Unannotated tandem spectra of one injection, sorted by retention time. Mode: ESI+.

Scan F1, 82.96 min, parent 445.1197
strong (>30%): 429.040
medium (5-30%): 427.273
weak (<5%): 139.148 307.199 341.009 385.138

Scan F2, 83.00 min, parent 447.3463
strong (>30%): 141.103 289.119 307.184
medium (5-30%): 85.091 99.096 148.972
weak (<5%): 431.251

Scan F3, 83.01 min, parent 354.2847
strong (>30%): 103.076 175.029 337.231
medium (5-30%): 336.379

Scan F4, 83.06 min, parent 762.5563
strong (>30%): 100.112 184.073
medium (5-30%): 439.202 495.265 551.327
weak (<5%): 125.000 185.077

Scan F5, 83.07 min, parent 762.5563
strong (>30%): 663.495
medium (5-30%): 184.017 607.478 744.777
weak (<5%): 702.451 745.698

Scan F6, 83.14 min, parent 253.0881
strong (>30%): 108.926 168.984
medium (5-30%): 100.112 116.968 126.937 132.963 150.973 195.036 211.031
weak (<5%): 109.101 149.132 179.067 195.101 235.165

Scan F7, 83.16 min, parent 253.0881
strong (>30%): 211.008 235.158
medium (5-30%): 59.085 123.139 169.014 179.048 193.009 195.052 197.205 217.155
weak (<5%): 151.128 175.196 177.215 225.176

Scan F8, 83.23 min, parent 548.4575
strong (>30%): 100.112
medium (5-30%): 101.116 305.138 306.139
weak (<5%): 95.086 153.089 164.106 167.140 220.062 255.126 271.885 437.827 530.506

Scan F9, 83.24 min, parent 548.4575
strong (>30%): 449.317 490.213 530.397 531.452
medium (5-30%): 305.144 306.076 417.432 448.285 474.372 475.425 487.504 488.427 491.094 513.380

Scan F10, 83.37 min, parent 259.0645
strong (>30%): 156.966 217.039 241.025 242.151
medium (5-30%): 115.029 152.177 175.144 185.137 189.206 199.000 201.088 213.242 214.201 227.211

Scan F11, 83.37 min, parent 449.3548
strong (>30%): 449.358
medium (5-30%): 97.101 100.112 109.101 149.023 150.026 151.029 431.322
weak (<5%): 93.898 95.086 111.116 123.117 250.297 384.754

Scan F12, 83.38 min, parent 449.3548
strong (>30%): 141.003 142.053 289.121 290.096 291.098 309.133 431.317
medium (5-30%): 99.075 100.076 143.053 308.145 389.241 432.244 433.069

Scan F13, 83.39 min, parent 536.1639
strong (>30%): 149.045 281.051 299.062 415.036
medium (5-30%): 100.112 167.055 221.084 223.063 239.095 326.965 341.018 344.976 359.028 417.857

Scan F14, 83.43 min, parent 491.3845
strong (>30%): 431.289 473.381
medium (5-30%): 329.309 391.442 392.363 403.280 417.314 433.348 435.298 446.435 454.848 455.522 474.363 482.796

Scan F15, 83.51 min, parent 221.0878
strong (>30%): 118.984 161.030 221.087
medium (5-30%): 104.968 179.041
weak (<5%): 102.952 116.968 132.999 160.926

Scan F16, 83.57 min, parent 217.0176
strong (>30%): 155.044 157.120 157.998 173.070 175.921 199.085
medium (5-30%): 114.865 129.069 159.188 161.095 175.091 182.998 184.992 200.010

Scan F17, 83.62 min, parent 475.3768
strong (>30%): 419.243 457.344
medium (5-30%): 99.131 141.038 239.137 289.180 303.170 307.239 317.175 335.280 387.272 415.231 417.381 458.234

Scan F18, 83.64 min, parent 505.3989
strong (>30%): 447.157 487.410
medium (5-30%): 269.166 282.258 283.132 417.357 429.451 431.289 445.377 459.337 460.325 469.459 488.596 497.110

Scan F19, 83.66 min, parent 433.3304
strong (>30%): 98.984 149.023
medium (5-30%): 208.953 210.950

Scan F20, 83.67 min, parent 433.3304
strong (>30%): 85.100 127.071 141.084 275.063 289.066 293.124 320.903 322.921
medium (5-30%): 149.047 208.919 307.165 318.928 415.302 416.249

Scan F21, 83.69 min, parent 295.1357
strong (>30%): 237.062 277.209
medium (5-30%): 123.062 207.033 235.143 249.110 253.243 259.270 267.240 278.083
weak (<5%): 159.120 179.157 221.223 263.270

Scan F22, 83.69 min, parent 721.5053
strong (>30%): 184.073
medium (5-30%): 90.114 121.103 181.083 185.078 208.142 376.269 456.674 520.352 525.446 533.368 625.697 661.379
weak (<5%): 528.038

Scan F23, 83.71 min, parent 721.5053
strong (>30%): 591.403 661.535 702.965 703.600
medium (5-30%): 184.072 485.257 559.150 623.647 633.429 647.386 663.689 676.790 685.656 704.611

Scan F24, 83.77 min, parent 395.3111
strong (>30%): 377.262
medium (5-30%): 109.111 123.101 137.108 151.022 165.197 193.187 307.248 321.172 335.323 337.209 349.314 359.421 378.252

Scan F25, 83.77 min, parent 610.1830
strong (>30%): 355.069
medium (5-30%): 149.045 221.084 239.095 266.999 281.051 283.263 285.009 299.062 400.985 415.036 418.995
weak (<5%): 100.112 344.976

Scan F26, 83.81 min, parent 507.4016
strong (>30%): 449.716 462.336 489.422
medium (5-30%): 419.347 431.379 433.382 447.290 448.251 461.323 471.452 490.381
weak (<5%): 313.081 335.272 391.407

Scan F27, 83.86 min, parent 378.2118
strong (>30%): 360.308 361.251
medium (5-30%): 99.061 100.122 112.973 115.120 123.142 248.209 318.210 319.171 320.218 321.263 343.252 359.309

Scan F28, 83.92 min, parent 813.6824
strong (>30%): 183.959 795.714
medium (5-30%): 628.553 753.367 754.398 755.561 794.975 796.661
weak (<5%): 673.374

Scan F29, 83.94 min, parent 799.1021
strong (>30%): 184.073 429.065
medium (5-30%): 100.112 103.104 106.860 146.981 163.126 185.077 195.099 314.924 325.862 330.278 336.693 675.918

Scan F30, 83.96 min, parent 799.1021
strong (>30%): 739.608 740.556 780.745 781.746
medium (5-30%): 183.990 429.061 525.593 605.217 657.620 711.585 725.778 738.599 755.586 763.623

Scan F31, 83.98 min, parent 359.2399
strong (>30%): 341.290 342.219
medium (5-30%): 197.105 237.177 271.067 285.102 299.125 301.150 303.259 313.225 314.254 317.063 323.308 324.197

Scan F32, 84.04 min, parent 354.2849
strong (>30%): 103.070 175.078 337.256
medium (5-30%): 336.370

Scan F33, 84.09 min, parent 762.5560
strong (>30%): 100.112 184.073
medium (5-30%): 125.000 495.265 551.328
weak (<5%): 185.077 439.202 607.391

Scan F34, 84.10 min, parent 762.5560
strong (>30%): 663.482
medium (5-30%): 184.009 607.476 744.575
weak (<5%): 664.410 745.579

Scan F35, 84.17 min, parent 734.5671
strong (>30%): 183.957
medium (5-30%): 716.573
weak (<5%): 717.443

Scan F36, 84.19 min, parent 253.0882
strong (>30%): 210.986 235.137
medium (5-30%): 168.992 179.179 193.018 194.982 197.067 207.198 217.173 225.105
weak (<5%): 123.079 125.142 150.987 211.806

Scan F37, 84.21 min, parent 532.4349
strong (>30%): 433.345 514.411 515.370
medium (5-30%): 402.347 444.414 472.263 473.351 474.355 487.343 497.427
weak (<5%): 141.020 490.467 496.680 524.049

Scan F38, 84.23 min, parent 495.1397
strong (>30%): 259.065 327.078 383.140 439.202
weak (<5%): 217.018

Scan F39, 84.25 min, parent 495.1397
strong (>30%): 259.058
medium (5-30%): 439.218 477.440
weak (<5%): 476.434

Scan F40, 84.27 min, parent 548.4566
strong (>30%): 530.388 531.510
medium (5-30%): 305.170 306.206 418.180 449.284 474.574 475.446 488.435 490.314 491.184 502.436 512.344 513.392

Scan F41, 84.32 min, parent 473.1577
strong (>30%): 195.036 237.083
medium (5-30%): 103.075 116.968 255.120 267.121 296.939 325.164 361.158 417.218
weak (<5%): 123.041 197.078 209.078 341.154

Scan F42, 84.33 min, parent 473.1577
strong (>30%): 237.026
medium (5-30%): 417.214
weak (<5%): 194.980 413.200 455.367

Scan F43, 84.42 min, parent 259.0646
strong (>30%): 156.901 199.055 217.004 241.216 242.053
medium (5-30%): 169.098 171.117 173.148 189.105 201.162 203.128 213.069 214.015 231.217

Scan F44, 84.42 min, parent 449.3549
strong (>30%): 449.358
medium (5-30%): 95.085 100.112 109.101 123.116 149.023 150.026 391.362 431.347
weak (<5%): 137.133 151.120 204.965 320.369 389.233

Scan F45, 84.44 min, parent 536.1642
strong (>30%): 149.045 281.051 299.061 415.036
medium (5-30%): 167.055 221.084 223.063 326.965 341.018 344.976 359.029
weak (<5%): 100.112 147.065 239.094

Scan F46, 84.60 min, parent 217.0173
strong (>30%): 157.080 173.073 175.974 199.101
medium (5-30%): 147.174 155.087 157.995 159.108 161.141 174.081 175.115 185.127 189.105
weak (<5%): 134.947

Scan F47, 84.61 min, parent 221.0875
strong (>30%): 118.984 161.030 221.087
medium (5-30%): 104.968 116.968 179.041
weak (<5%): 102.952 132.999

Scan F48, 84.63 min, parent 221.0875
strong (>30%): 161.177 203.094
medium (5-30%): 111.137 125.159 163.106 165.167 175.190 179.126 185.148 193.182 204.073
weak (<5%): 137.124 163.957 191.175

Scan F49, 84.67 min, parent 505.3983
strong (>30%): 445.318 447.151 487.461
medium (5-30%): 269.211 283.066 375.268 405.346 417.305 431.237 463.471 470.402 486.577 488.422 497.213

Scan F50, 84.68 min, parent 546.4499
strong (>30%): 447.332
medium (5-30%): 488.298 527.691 528.469 529.466
weak (<5%): 486.452

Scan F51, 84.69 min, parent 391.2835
strong (>30%): 113.062 148.965 279.079
medium (5-30%): 71.087 166.951 261.158 279.764 373.316
weak (<5%): 391.284

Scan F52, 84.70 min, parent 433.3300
strong (>30%): 85.092 127.058 141.023 275.066 289.061 293.122 320.892 322.904
medium (5-30%): 148.962 210.988 307.185 318.844 415.289 416.236

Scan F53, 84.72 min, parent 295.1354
strong (>30%): 237.061 277.179
medium (5-30%): 123.081 149.136 207.053 235.124 253.154 259.175 278.143
weak (<5%): 137.084 221.105 237.869 239.147 267.290

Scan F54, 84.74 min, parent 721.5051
strong (>30%): 661.513 703.686
medium (5-30%): 184.026 387.218 547.591 549.265 589.504 597.565 645.507 647.599 663.622 675.586 702.845 704.650

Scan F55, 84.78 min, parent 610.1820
strong (>30%): 355.069
medium (5-30%): 149.045 221.084 239.095 281.051 283.263 285.009 299.061 344.976 400.984 415.036 418.995
weak (<5%): 100.112 266.999

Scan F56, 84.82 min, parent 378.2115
strong (>30%): 318.258 360.280 361.249
medium (5-30%): 97.092 99.114 111.073 113.074 115.085 123.111 290.177 319.111 320.263 342.151 343.138

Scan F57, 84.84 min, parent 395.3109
strong (>30%): 335.336 377.330
medium (5-30%): 109.120 111.078 123.145 137.171 165.194 179.214 223.218 321.261 337.341 349.348 359.364 378.252

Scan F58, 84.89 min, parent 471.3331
strong (>30%): 271.248 411.117 413.249 453.364
medium (5-30%): 209.083 237.184 270.271 309.186 325.101 331.265 339.217 341.203 397.212 454.362

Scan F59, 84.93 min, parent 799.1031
strong (>30%): 739.725 740.708 755.657 780.743 781.709
medium (5-30%): 184.128 429.147 553.607 605.132 711.662 725.643 738.862 741.482 782.708

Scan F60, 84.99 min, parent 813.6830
strong (>30%): 184.009 795.682
medium (5-30%): 628.655 673.641 753.788
weak (<5%): 619.233 631.331 754.644 755.691 796.622

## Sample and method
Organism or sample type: Mus musculus
Instrument: LTQ Orbitrap Velos Pro
Run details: material: lung; time: 2 days; method: lipidomics LC-MS/MS positive mode, LTQ Orbitrap Velos Pro
Study: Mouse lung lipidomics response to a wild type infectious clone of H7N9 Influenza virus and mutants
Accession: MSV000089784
